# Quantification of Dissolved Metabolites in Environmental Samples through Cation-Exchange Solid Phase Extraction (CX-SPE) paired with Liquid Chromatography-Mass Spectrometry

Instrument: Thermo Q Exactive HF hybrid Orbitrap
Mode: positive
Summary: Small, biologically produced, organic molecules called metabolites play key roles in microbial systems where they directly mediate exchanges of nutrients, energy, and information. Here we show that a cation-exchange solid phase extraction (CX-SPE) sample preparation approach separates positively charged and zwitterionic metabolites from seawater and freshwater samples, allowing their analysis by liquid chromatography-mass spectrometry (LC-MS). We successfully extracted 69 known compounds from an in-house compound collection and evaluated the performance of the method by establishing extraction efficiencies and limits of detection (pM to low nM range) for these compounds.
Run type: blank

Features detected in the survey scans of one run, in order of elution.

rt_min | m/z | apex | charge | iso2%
1.66 | 95.086 | 8.0e4 | - | -
1.66 | 197.117 | 2.8e4 | - | -
1.67 | 167.107 | 1.3e5 | - | -
1.67 | 264.069 | 1.0e5 | - | -
1.67 | 309.227 | 7.5e4 | - | -
1.67 | 181.122 | 6.8e4 | - | -
1.67 | 97.065 | 6.2e4 | - | -
1.67 | 254.175 | 6.0e4 | - | -
1.67 | 656.253 | 5.6e4 | - | -
1.67 | 202.144 | 5.1e4 | - | -
1.67 | 262.144 | 5.1e4 | - | -
1.67 | 113.060 | 4.7e4 | - | -
1.67 | 188.128 | 4.2e4 | - | -
1.67 | 245.095 | 3.5e4 | - | -
1.67 | 77.039 | 3.4e4 | - | -
1.67 | 177.113 | 3.4e4 | - | -
1.67 | 177.149 | 3.1e4 | - | -
1.69 | 105.045 | 1.3e5 | - | -
1.69 | 173.081 | 1.3e5 | - | -
1.69 | 230.175 | 1.2e5 | - | -
1.69 | 234.134 | 1.2e5 | - | -
1.69 | 192.138 | 1.1e5 | - | -
1.69 | 272.143 | 1.1e5 | - | -
1.69 | 169.086 | 7.6e4 | - | -
1.69 | 296.243 | 7.4e4 | - | -
1.69 | 293.164 | 6.7e4 | - | -
1.69 | 147.102 | 6.6e4 | - | -
1.69 | 211.133 | 6.3e4 | - | -
1.69 | 252.217 | 6.1e4 | - | -
1.69 | 244.133 | 5.6e4 | - | -
1.69 | 183.138 | 5.1e4 | - | -
1.69 | 221.138 | 5.0e4 | - | -
1.69 | 615.262 | 4.8e4 | - | -
1.69 | 284.186 | 4.7e4 | - | -
1.69 | 484.058 | 4.7e4 | - | -
1.69 | 155.070 | 4.6e4 | - | -
1.69 | 246.079 | 4.0e4 | - | -
1.69 | 249.170 | 3.9e4 | - | -
1.69 | 139.112 | 3.8e4 | - | -
1.69 | 236.081 | 3.8e4 | - | -
1.69 | 203.107 | 3.8e4 | - | -
1.69 | 438.179 | 3.5e4 | - | -
1.69 | 238.165 | 3.4e4 | - | -
1.69 | 407.050 | 3.4e4 | - | -
1.69 | 310.222 | 3.2e4 | - | -
1.69 | 173.165 | 3.2e4 | - | -
1.69 | 193.122 | 3.2e4 | - | -
1.69 | 326.254 | 3.1e4 | - | -
1.69 | 270.170 | 3.0e4 | - | -
1.69 | 205.122 | 2.8e4 | - | -
1.69 | 410.184 | 2.4e4 | - | -
1.70 | 365.207 | 1.1e5 | - | -
1.70 | 115.076 | 9.7e4 | - | -
1.70 | 210.058 | 8.5e4 | - | -
1.70 | 503.124 | 8.3e4 | - | -
1.70 | 240.181 | 7.7e4 | - | -
1.70 | 222.149 | 7.2e4 | - | -
1.70 | 339.621 | 7.2e4 | - | -
1.70 | 283.249 | 6.1e4 | - | -
1.70 | 318.170 | 5.9e4 | - | -
1.70 | 266.173 | 5.9e4 | - | -
1.70 | 111.081 | 5.7e4 | - | -
1.70 | 425.178 | 5.7e4 | - | -
1.70 | 268.212 | 5.3e4 | - | -
1.70 | 79.042 | 5.2e4 | - | -
1.70 | 294.032 | 4.3e4 | - | -
1.70 | 111.044 | 3.9e4 | - | -
1.70 | 210.185 | 3.8e4 | - | -
1.70 | 550.709 | 3.6e4 | - | -
1.70 | 93.070 | 3.6e4 | - | -
1.70 | 186.113 | 3.5e4 | - | -
1.70 | 133.101 | 3.5e4 | - | -
1.70 | 280.212 | 3.1e4 | - | -
1.70 | 236.128 | 2.8e4 | - | -
1.70 | 246.134 | 2.6e4 | - | -
1.70 | 105.074 | 2.4e4 | - | -
1.72 | 178.123 | 1.4e5 | - | -
1.72 | 235.111 | 6.4e4 | - | -
1.72 | 233.079 | 5.0e4 | - | -
1.72 | 297.160 | 4.8e4 | - | -
1.72 | 232.170 | 4.6e4 | - | -
1.72 | 165.091 | 4.5e4 | - | -
1.72 | 227.128 | 3.9e4 | - | -
1.72 | 227.310 | 3.8e4 | - | -
1.72 | 159.030 | 3.7e4 | - | -
1.72 | 119.086 | 3.7e4 | - | -
1.72 | 202.123 | 3.6e4 | - | -
1.72 | 280.169 | 3.4e4 | - | -
1.72 | 391.190 | 2.7e4 | - | -
1.73 | 302.244 | 1.3e5 | - | -
1.73 | 188.107 | 8.0e4 | - | -
1.73 | 95.050 | 7.0e4 | - | -
1.73 | 169.122 | 6.4e4 | - | -
1.73 | 170.027 | 6.0e4 | - | -
1.73 | 289.248 | 5.6e4 | - | -
1.73 | 186.222 | 5.3e4 | - | -
1.73 | 123.117 | 5.1e4 | - | -
1.73 | 266.139 | 4.8e4 | - | -
1.73 | 124.112 | 4.8e4 | - | -
1.73 | 105.070 | 4.8e4 | - | -
